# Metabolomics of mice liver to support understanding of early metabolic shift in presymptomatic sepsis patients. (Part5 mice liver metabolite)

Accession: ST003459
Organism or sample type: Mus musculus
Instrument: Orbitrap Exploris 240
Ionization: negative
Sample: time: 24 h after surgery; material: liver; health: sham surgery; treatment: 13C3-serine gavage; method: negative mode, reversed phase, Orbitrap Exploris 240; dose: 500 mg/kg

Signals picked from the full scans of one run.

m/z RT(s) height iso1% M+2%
596.882 230 1.0e5 39 -
389.003 230 1.0e5 12 -
254.952 230 1.0e5 - -
433.948 230 8.8e4 - -
321.015 230 8.1e4 - -
332.968 230 6.9e4 - -
213.918 230 6.8e4 - -
406.105 230 6.5e4 - -
474.092 230 6.2e4 - -
266.978 230 5.6e4 - -
287.987 230 5.6e4 - -
146.931 230 5.4e4 - -
428.087 230 5.2e4 - -
273.015 230 4.9e4 - -
220.991 230 4.9e4 - -
284.026 230 4.7e4 - -
256.948 231 6.5e4 - -
123.902 231 1.8e5 - -
169.907 232 7.6e4 - -
401.130 236 4.9e4 34 17
355.124 236 5.1e4 36 -
230.114 236 4.7e4 - -
159.869 238 4.5e4 - -
294.110 239 4.4e4 - -
511.793 239 1.6e5 - -
465.787 239 1.3e5 - -
117.936 240 4.6e4 - -
102.949 241 3.4e5 - -
494.218 241 1.4e5 13 -
444.011 241 1.3e5 23 -
399.065 241 1.3e5 - -
606.945 241 1.1e5 33 -
283.077 241 8.1e4 - -
267.012 241 5.9e4 - -
298.050 241 5.9e4 - -
403.008 241 4.9e4 - -
432.011 241 4.9e4 - -
134.865 242 3.4e5 - -
275.044 242 2.6e5 - -
286.081 242 2.4e5 - -
426.230 242 2.2e5 19 -
353.060 242 1.8e5 12 -
331.078 242 1.6e5 - -
187.109 242 1.5e5 11 -
241.083 242 1.4e5 - -
136.863 242 1.3e5 - -
276.052 242 1.1e5 - -
379.218 242 9.4e4 - -
265.015 242 8.3e4 - -
277.041 242 7.1e4 - -
425.224 242 6.8e4 - -
294.088 242 6.4e4 - -
231.054 242 5.7e4 - -
448.212 242 5.6e4 - -
336.235 242 5.2e4 - -
370.196 242 4.4e4 - -
284.066 242 1.4e5 - -
343.031 242 6.6e4 - -
300.992 242 5.1e4 - -
283.856 245 6.0e4 - -
338.859 246 7.3e4 - -
233.931 248 1.6e5 - -
125.899 248 6.1e4 - -
89.024 249 3.0e5 - -
304.869 249 2.1e5 - -
101.941 249 2.1e5 - -
274.859 249 9.1e4 16 -
213.918 249 8.9e4 - -
158.908 249 8.4e4 - -
203.889 249 5.5e4 - -
292.000 250 6.6e4 - -
256.949 250 6.5e4 - -
597.884 250 4.7e4 - -
290.929 250 4.7e4 - -
292.926 250 4.5e4 - -
321.015 250 3.1e5 11 -
166.051 250 8.6e4 - -
255.960 250 8.0e4 - -
257.957 250 5.3e4 - -
293.008 250 4.6e4 - -
102.949 251 3.2e5 - -
350.070 251 3.0e5 15 34
220.991 251 2.6e5 - -
284.025 251 2.5e5 10 8
273.015 251 1.5e5 - -
404.109 251 1.3e5 17 -
559.182 251 1.2e5 25 -
306.080 251 1.1e5 - -
222.988 251 9.8e4 - -
377.151 251 9.6e4 - -
576.283 251 8.9e4 - -
317.021 251 7.8e4 - -
373.076 251 7.5e4 - -
130.087 251 6.6e4 - -
370.162 251 6.2e4 - -
507.038 251 6.0e4 - -
314.114 251 5.9e4 - -
396.076 251 5.7e4 - -
423.095 251 5.6e4 - -
232.028 251 5.5e4 - -
464.063 251 5.3e4 - -
489.199 251 5.0e4 - -
431.953 251 5.0e4 - -
201.071 251 5.0e4 - -
274.023 251 4.7e4 - -
248.023 251 4.5e4 - -
314.094 251 4.4e4 - -
358.104 252 2.8e5 15 -
254.952 252 1.5e5 - -
852.300 252 1.4e5 41 -
681.971 252 1.3e5 35 12
608.122 252 1.1e5 31 -
377.089 252 1.1e5 - -
103.920 252 1.1e5 - -
387.943 252 9.8e4 15 -
523.032 252 9.6e4 - -
89.941 252 9.0e4 - -
363.107 252 8.1e4 - -
87.925 252 7.9e4 - -
519.038 252 6.9e4 - -
229.025 252 6.5e4 - -
299.007 252 6.3e4 - -
219.983 252 5.7e4 - -
767.211 252 4.8e4 - -
693.211 252 4.8e4 - -
246.056 252 4.5e4 - -
472.097 252 4.4e4 - -
428.086 252 3.0e5 18 -
143.935 252 1.8e5 - -
266.978 252 1.3e5 - -
403.087 252 1.2e5 18 -
146.931 252 6.9e4 - -
288.995 252 5.4e4 - -
342.997 253 2.9e5 - -
389.003 253 1.6e5 15 -
596.882 253 1.6e5 - -
219.081 253 1.5e5 - -
317.998 253 1.2e5 21 -
287.987 253 1.1e5 - -
392.945 253 1.0e5 18 19
307.969 253 9.3e4 - -
332.969 253 8.9e4 - -
421.948 253 8.8e4 - -
235.076 253 7.8e4 - -
344.005 253 4.7e4 - -
333.976 253 4.4e4 - -
126.881 254 1.5e5 - -
138.907 254 6.0e4 - -
343.945 254 5.3e4 - -
344.866 254 5.1e4 - -
128.878 254 9.9e4 - -
102.934 254 7.5e4 - -
326.830 254 5.9e4 - -
656.715 254 5.0e4 - -
153.900 254 4.9e4 - -
89.024 255 3.6e5 - -
362.042 255 1.2e5 - -
352.013 255 9.8e4 - -
162.893 255 6.0e4 - -
317.044 255 4.4e4 - -
341.984 256 8.6e4 - -
234.928 256 7.0e4 - -
343.981 256 5.0e4 - -
380.886 256 5.1e4 - -
274.973 257 2.5e5 - -
264.945 257 1.8e5 - -
130.051 257 1.5e5 - -
239.903 257 1.4e5 - -
279.954 257 1.0e5 - -
234.956 257 7.6e4 - -
275.919 257 7.4e4 - -
310.950 257 7.3e4 - -
266.942 257 5.8e4 - -
300.921 257 5.5e4 - -
88.040 257 5.1e4 - -
254.916 257 4.6e4 - -
378.097 258 4.7e4 - -
117.019 258 1.0e5 - -
248.904 258 9.8e4 - -
265.890 258 6.9e4 - -
255.822 258 5.2e4 - -
240.872 258 4.7e4 - -
261.942 258 4.3e4 - -
197.902 259 3.4e5 - -
238.875 259 1.1e5 - -
303.913 259 1.1e5 - -
252.916 259 7.4e4 - -
283.856 259 5.6e4 - -
228.846 259 5.5e4 - -
102.949 260 3.6e5 - -
326.830 260 9.7e4 13 -
494.790 260 8.2e4 - -
231.871 260 8.1e4 - -
205.840 261 3.4e5 - -
219.845 261 1.6e5 - -
219.863 261 1.5e5 - -
163.847 261 1.4e5 - -
161.850 261 1.3e5 - -
223.902 261 1.2e5 - -
209.834 261 1.2e5 - -
